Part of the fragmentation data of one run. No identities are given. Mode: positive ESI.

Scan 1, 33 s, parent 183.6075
strong (>30%): 86.0948 110.0692
medium (5-30%): 83.0557 90.9326 93.0433 97.9678 111.0709 113.9623 116.0725 120.0815 125.0806 141.0660 141.9540 156.0773 159.9658 166.0824 169.0375
weak (<5%): 84.0789 109.0800 112.0753 114.9321 119.9133 131.1256 138.0496 149.9822 155.0831 157.9672 166.0599

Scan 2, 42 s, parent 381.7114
strong (>30%): 136.0751
medium (5-30%): 84.0435 84.0798 91.0537 119.0478 128.0814 129.1021 137.0775 147.0444 181.0966 215.1390 239.1511 240.1359 292.1313 373.2012
weak (<5%): 120.0833 211.1146 239.1239 240.0978 257.1593 275.1011 283.1550 291.1769 368.1938 381.7146

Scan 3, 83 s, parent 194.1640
strong (>30%): 122.0850 177.1375 178.1396
medium (5-30%): 106.0697 121.0754 123.0902 129.0242 130.0863 135.0424 135.0840 148.0946 149.1057 154.9604 158.9957 164.9478 168.0685 177.0978

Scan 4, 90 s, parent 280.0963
strong (>30%): 261.1252 280.0979
medium (5-30%): 82.0628 84.9613 91.0529 99.9493 107.0475 118.0595 130.0698 136.0782 143.0075 144.0335 153.0638 154.0504 155.0812 157.1066 162.0951 167.0627 168.0317 176.0733 181.1397 197.1280 202.1058 221.0675 229.0488 233.1298 244.0671 247.0629

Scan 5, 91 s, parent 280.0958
strong (>30%): 280.0927
medium (5-30%): 79.0551 83.9753 110.0713 126.0203 130.9396 133.0311 136.0746 150.0197 155.0828 160.9934 171.0667 174.0427 175.1229 176.0749 178.0342 189.0775 192.9796 217.1408 219.0666 229.0144 236.0763 240.0128 261.1211 271.0912
weak (<5%): 163.0143 175.0054 190.9951

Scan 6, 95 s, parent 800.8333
strong (>30%): 280.0966 335.0893 410.1562
medium (5-30%): 261.1237 281.1000 283.1068 299.0665 317.0810 336.0961 345.0763 363.0878 410.6569
weak (<5%): 136.0755 318.0841 364.0946 411.1644

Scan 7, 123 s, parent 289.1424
strong (>30%): 120.0801 130.0632 234.1425 257.1414
medium (5-30%): 84.0443 84.0784 101.0707 110.0733 115.0835 129.0978 132.0788 139.0867 144.0788 153.0620 158.0961 159.0897 170.0604 185.1104 188.0688 217.1029 217.1239 225.1233 226.1647 236.1384 248.1339 254.1654 258.1422 268.1714

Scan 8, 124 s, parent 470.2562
strong (>30%): 244.1286
medium (5-30%): 130.0466 147.0748 181.1328 209.1259 245.1312 470.2522
weak (<5%): 153.1360 163.1235 182.1357 227.0965 452.2445

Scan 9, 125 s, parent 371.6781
strong (>30%): 136.0750
medium (5-30%): 86.0944 91.0546 112.0874 119.0490 129.1014 137.0782 144.0784 157.1040 185.1260 186.1322 209.1199 233.1312 234.1196 252.1414 275.1548 292.1769 320.1721
weak (<5%): 84.0833 102.0538 110.0708 130.0665 140.1045 239.1069 244.1655 276.1573 279.1464 321.1569

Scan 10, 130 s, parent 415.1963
strong (>30%): 136.0750
medium (5-30%): 91.0541 137.0784 185.1010 227.1130 239.1005 244.1405 273.1442 407.2025
weak (<5%): 86.0962 157.0970 209.1022 296.1451 354.6828 363.6841

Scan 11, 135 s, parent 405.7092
strong (>30%): 136.0745 244.1281
medium (5-30%): 91.0535 119.0477 120.0794 129.1012 137.0778 147.0429 147.0755 181.0959 245.1286 391.1970
weak (<5%): 84.0437 84.0794 101.0705 130.0488 227.1025 239.1489 292.1288

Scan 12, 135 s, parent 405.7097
strong (>30%): 136.0749 244.1279
medium (5-30%): 84.0438 84.0803 91.0532 119.0478 120.0791 129.1007 130.0483 137.0773 147.0421 147.0758 181.0968 227.1031 239.1477 245.1297 292.1278 391.1969
weak (<5%): 86.0954 101.0689 240.1366

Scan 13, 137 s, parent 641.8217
strong (>30%): 217.1172 269.1049 314.1711 641.8199
medium (5-30%): 84.0445 110.0699 155.0918 166.0603 207.1236 235.1168 241.1113 244.1291 252.0798 266.1233 302.1473 315.1750 363.1796 380.1714 391.1690 397.1657 485.2378 485.7400 533.7625 534.2665
weak (<5%): 221.0992 294.1215 486.2389 524.3024

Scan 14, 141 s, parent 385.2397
strong (>30%): 215.1358 272.1566
medium (5-30%): 86.0952 127.0844 155.0786 216.1388 385.2399
weak (<5%): 169.1313 171.1101 268.1618 273.1598 339.2351

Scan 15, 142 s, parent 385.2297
strong (>30%): 215.1304 272.1498
medium (5-30%): 86.0926 127.0811 155.0748 216.1331 385.2297
weak (<5%): 169.1267 171.1057 268.1554 273.1530

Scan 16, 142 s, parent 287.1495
strong (>30%): 116.0655 142.0914 214.1205
medium (5-30%): 112.0813 120.0754 127.0803 155.0749 169.1024 186.1276 197.0938
weak (<5%): 117.0679 156.0882 157.1017 215.1240

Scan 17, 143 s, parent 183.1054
strong (>30%): 127.1178 155.1118
medium (5-30%): 86.0951 99.0519 112.0573 156.1178 183.1049
weak (<5%): 98.0935 128.1113 141.9512

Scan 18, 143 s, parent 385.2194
strong (>30%): 215.1246 272.1422
medium (5-30%): 86.0905 127.0777 155.0710 216.1279 385.2201
weak (<5%): 169.1218 171.1017 268.1474 273.1453

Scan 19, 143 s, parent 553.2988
strong (>30%): 244.1129 245.0978 553.2990
medium (5-30%): 120.0723 130.0408 136.0663 147.0660 183.1366 211.1301 310.1920 343.1752
weak (<5%): 86.0904 169.1218 227.0877 246.1016 283.1257 440.2213

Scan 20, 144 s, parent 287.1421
strong (>30%): 116.0620 214.1155
medium (5-30%): 86.0908 110.0631 112.0797 117.0665 120.0723 127.0780 142.0875 156.0837 157.0932 169.0959 186.1228 197.0886 215.1185
weak (<5%): 84.0763 115.0783 129.1046 140.0718 155.0710 263.1164

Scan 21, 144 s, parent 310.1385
strong (>30%): 104.0428 244.1428
medium (5-30%): 84.0728 116.0598 120.0695 129.0895 130.0738 147.0986 217.1127 226.1336 245.1076 245.1414 286.1399
weak (<5%): 105.0453 199.0983 238.1065 279.0898

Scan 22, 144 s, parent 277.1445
strong (>30%): 86.0886 130.0368 211.1229
medium (5-30%): 84.0364 84.0729 87.0912 98.0508 107.0389 110.0609 115.0757 116.0619 120.0700 129.0910 136.0612 147.0619 166.0706 169.1167 170.0433 171.0957 181.1157 183.1331 197.1126 197.1500 212.1267 215.1179 227.0818 244.1054
weak (<5%): 151.1103

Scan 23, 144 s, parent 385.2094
strong (>30%): 215.1187 272.1350
medium (5-30%): 86.0878 127.0747 155.0673 216.1236 385.2093
weak (<5%): 120.0705 128.0941 129.0945 169.1185 171.0959 268.1406 339.2091

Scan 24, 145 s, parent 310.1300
strong (>30%): 104.0397 116.0559 120.0656 244.1362
medium (5-30%): 84.0320 84.0709 86.0857 101.0941 110.0573 123.0781 129.0867 130.0343 130.0713 136.0587 147.0952 151.0681 193.0881 199.0925 217.1087 218.1125 226.1289 238.1034 244.0981 245.0982 245.1336 251.0917 256.1154 279.0841

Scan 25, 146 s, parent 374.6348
strong (>30%): 167.0570 185.0651 233.0618 244.1303
medium (5-30%): 84.0318 84.0684 102.0396 104.0376 120.0625 129.0838 130.0673 147.0913 168.0598 215.0535 217.1016 226.1227 245.0970 245.1176 245.1263
weak (<5%): 122.0420 186.0672 218.1055 234.0646 243.0445 261.0529 340.0841

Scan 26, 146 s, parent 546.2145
strong (>30%): 136.0559 233.0950 261.0858 376.1329
medium (5-30%): 116.0530 143.0961 171.0876 234.0964 262.0884 268.1266 279.0937 377.1357 431.1693
weak (<5%): 86.0839 110.0544 174.0415 215.1081 403.1749 546.2108

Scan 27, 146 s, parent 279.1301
strong (>30%): 86.0838
medium (5-30%): 120.0624 166.0633
weak (<5%): 87.0837 129.0805

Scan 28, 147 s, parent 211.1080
strong (>30%): 211.1079
medium (5-30%): 86.0814 154.0469 183.1174
weak (<5%): 87.0852 98.0426 114.0721 127.0644 138.1035 153.0384 155.0523 155.1270 184.1194 194.0834

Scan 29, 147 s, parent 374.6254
strong (>30%): 167.0526 185.0605 233.0554 244.1241
medium (5-30%): 84.0297 84.0660 102.0369 104.0345 120.0596 122.0390 129.0798 130.0640 147.0875 168.0549 215.0482 217.0962 226.1180 245.1044
weak (<5%): 94.0487 140.0468 218.0976 234.0583 243.0397 340.0759

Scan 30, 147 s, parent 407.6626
strong (>30%): 215.1025 216.0852 244.0875 311.1434
medium (5-30%): 84.0652 86.0817 130.0275 139.0988 147.0500 150.0662 153.0758 169.1035 180.0703 195.0797 197.0947 198.0783 199.1469 212.0914 217.0829 227.0635 230.0997 263.1284 291.1206 298.1255 321.1270 329.1507 339.1338 357.1413

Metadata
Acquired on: maXis 4G
Study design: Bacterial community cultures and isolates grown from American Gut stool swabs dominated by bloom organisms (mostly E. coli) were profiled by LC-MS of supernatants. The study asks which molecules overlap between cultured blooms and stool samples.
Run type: blank
Study: AMG Bloom Attack
